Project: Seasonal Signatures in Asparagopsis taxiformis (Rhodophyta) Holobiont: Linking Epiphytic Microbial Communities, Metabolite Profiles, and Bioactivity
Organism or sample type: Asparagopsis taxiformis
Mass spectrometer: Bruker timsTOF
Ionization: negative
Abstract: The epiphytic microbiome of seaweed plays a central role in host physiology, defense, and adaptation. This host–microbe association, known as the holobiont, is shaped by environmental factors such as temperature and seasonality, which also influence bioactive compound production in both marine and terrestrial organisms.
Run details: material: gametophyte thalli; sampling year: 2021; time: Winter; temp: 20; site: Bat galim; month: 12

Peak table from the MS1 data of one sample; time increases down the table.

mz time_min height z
719.4877 10.09 1.6e4 1
840.4786 10.09 4.1e3 1
745.5028 10.13 3.6e3 1
607.4215 10.13 3.2e3 -
949.6106 10.15 4.1e3 1
935.5952 10.15 3.5e3 -
577.4474 10.15 3.2e3 -
507.4057 10.18 6.1e3 -
451.2934 10.25 1.0e4 1
720.2949 10.25 5.3e3 1
328.2859 10.25 3.6e3 -
405.2867 10.28 6.2e3 1
491.1821 10.28 3.4e3 -
216.8332 10.28 3.1e3 -
311.2962 10.31 3.5e4 -
391.3115 10.31 9.3e3 -
561.4516 10.34 8.5e3 1
459.3270 10.37 1.3e4 1
367.3583 10.37 6.2e3 1
850.5065 10.37 4.0e3 -
389.3096 10.40 1.4e5 1
375.2940 10.40 9.5e4 1
584.4898 10.43 3.9e3 1
443.3534 10.47 1.8e5 1
686.3090 10.47 9.9e4 1
700.3247 10.47 3.9e4 1
607.4220 10.47 2.2e4 1
621.4371 10.47 1.6e4 1
773.6467 10.47 7.9e3 -
570.4749 10.47 4.1e3 -
297.2802 10.50 5.4e3 -
391.0218 10.50 3.0e3 -
329.2887 10.56 1.1e5 1
931.4568 10.56 6.2e3 1
668.3188 10.59 1.2e4 1
759.5259 10.59 6.8e3 1
682.3342 10.59 5.7e3 -
619.4218 10.59 4.6e3 -
975.6260 10.59 3.4e3 -
745.5097 10.62 7.1e3 1
564.4640 10.62 5.5e3 1
961.6095 10.62 3.1e3 1
411.2909 10.65 8.1e4 1
720.2956 10.65 5.2e3 1
827.5886 10.65 3.7e3 1
328.2861 10.65 3.1e3 -
365.2854 10.69 3.8e5 1
112.9858 10.69 2.5e4 -
425.3064 10.69 2.0e4 1
818.3084 10.69 5.8e3 1
832.3238 10.69 5.5e3 1
182.9889 10.69 4.2e3 -
326.2706 10.72 1.5e4 1
423.4212 10.72 6.1e3 1
409.3115 10.72 4.5e3 -
282.2809 10.72 3.9e3 -
503.4838 10.72 3.7e3 -
736.2898 10.72 3.4e3 1
711.5065 10.72 3.4e3 -
571.3857 10.72 3.2e3 -
449.2948 10.75 5.3e4 -
715.6099 10.75 8.0e3 -
476.3872 10.75 6.6e3 1
130.9444 10.75 5.6e3 -
403.3251 10.75 3.8e3 1
687.5789 10.78 1.5e5 1
126.9051 10.78 1.2e5 -
520.3935 10.78 1.2e5 1
654.3028 10.78 3.1e4 -
785.6698 10.78 2.4e4 -
619.4840 10.78 2.2e4 -
395.3898 10.78 1.4e4 1
162.9828 10.78 1.1e4 -
831.6753 10.78 9.7e3 1
607.4578 10.78 8.8e3 1
663.4883 10.78 8.3e3 1
761.5787 10.78 5.4e3 -
417.3408 10.78 5.0e3 -
562.4847 10.78 4.9e3 1
549.3841 10.78 4.6e3 -
451.3796 10.78 3.7e3 -
505.3324 10.78 3.6e3 -
141.0171 10.78 3.5e3 -
769.5477 10.81 1.4e4 1
641.5375 10.81 9.0e3 -
785.5424 10.81 8.7e3 1
655.5524 10.81 7.8e3 1
547.4230 10.81 7.7e3 1
621.4750 10.81 5.5e3 -
761.4973 10.81 4.6e3 1
759.6180 10.81 3.5e3 -
721.4991 10.81 3.0e3 -
747.5183 10.84 1.3e4 1
771.5269 10.84 1.1e4 1
655.4221 10.84 6.6e3 -
357.3201 10.84 3.3e3 -
336.3275 10.87 1.4e5 1
641.5735 10.87 3.0e4 1
773.5332 10.87 2.6e4 1
786.6723 10.87 1.6e4 1
